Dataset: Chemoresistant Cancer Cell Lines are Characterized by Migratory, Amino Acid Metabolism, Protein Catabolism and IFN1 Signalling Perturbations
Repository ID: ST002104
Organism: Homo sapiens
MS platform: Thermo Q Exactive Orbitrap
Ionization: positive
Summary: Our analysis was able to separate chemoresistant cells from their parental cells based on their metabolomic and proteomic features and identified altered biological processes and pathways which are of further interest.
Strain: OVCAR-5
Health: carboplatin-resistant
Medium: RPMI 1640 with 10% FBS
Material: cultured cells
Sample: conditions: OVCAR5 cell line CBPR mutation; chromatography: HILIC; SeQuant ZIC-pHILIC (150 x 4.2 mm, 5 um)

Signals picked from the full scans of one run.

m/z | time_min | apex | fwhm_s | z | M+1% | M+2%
640.7553 | 15.57 | 1.6e6 | 5 | - | - | -
638.7586 | 15.57 | 1.5e6 | 6 | - | - | -
702.7557 | 15.57 | 1.5e6 | 6 | - | - | -
928.6773 | 15.57 | 1.5e6 | 6 | - | - | -
554.7777 | 15.57 | 1.5e6 | 6 | - | - | -
784.7431 | 15.57 | 1.5e6 | 5 | - | - | -
582.7976 | 15.57 | 1.4e6 | 5 | - | - | -
870.7216 | 15.57 | 1.4e6 | 5 | - | - | -
334.8913 | 15.57 | 1.3e6 | 7 | - | - | -
436.8146 | 15.57 | 1.2e6 | 5 | - | - | -
212.0331 | 15.57 | 1.2e6 | 3 | - | - | -
868.7240 | 15.57 | 1.1e6 | 5 | - | - | -
1012.6601 | 15.57 | 1.1e6 | 5 | - | - | -
288.8572 | 15.57 | 1.0e6 | 11 | - | - | -
354.8298 | 15.57 | 9.9e5 | 6 | - | - | -
514.7572 | 15.57 | 9.5e5 | 5 | - | - | -
518.8003 | 15.57 | 9.4e5 | 5 | - | - | -
492.7763 | 15.57 | 9.1e5 | 5 | - | - | -
724.7362 | 15.57 | 8.8e5 | 6 | - | - | -
494.7733 | 15.57 | 7.8e5 | 8 | - | - | -
722.7408 | 15.57 | 7.6e5 | 6 | - | - | -
704.7539 | 15.57 | 7.6e5 | 6 | - | - | -
478.8309 | 15.57 | 7.5e5 | 5 | - | - | -
448.7866 | 15.57 | 7.3e5 | 13 | - | - | -
930.6759 | 15.57 | 7.2e5 | 5 | - | - | -
474.7891 | 15.57 | 7.0e5 | 21 | - | - | -
1010.6566 | 15.57 | 6.6e5 | 5 | - | - | -
520.7975 | 15.57 | 6.0e5 | 9 | - | - | -
872.7152 | 15.57 | 5.9e5 | 4 | - | - | -
390.8275 | 15.59 | 3.3e6 | 6 | - | - | -
642.8000 | 15.59 | 3.3e6 | 6 | - | - | -
334.8659 | 15.59 | 2.7e6 | 5 | - | - | -
810.7668 | 15.59 | 2.6e6 | 5 | - | - | -
456.7990 | 15.59 | 2.5e6 | 5 | - | - | -
644.7977 | 15.59 | 2.4e6 | 5 | - | - | -
664.7823 | 15.59 | 2.4e6 | 5 | - | - | -
726.7849 | 15.59 | 2.0e6 | 5 | - | - | -
434.8176 | 15.59 | 2.0e6 | 7 | - | - | -
812.7625 | 15.59 | 1.9e6 | 4 | - | - | -
666.7792 | 15.59 | 1.9e6 | 5 | - | - | -
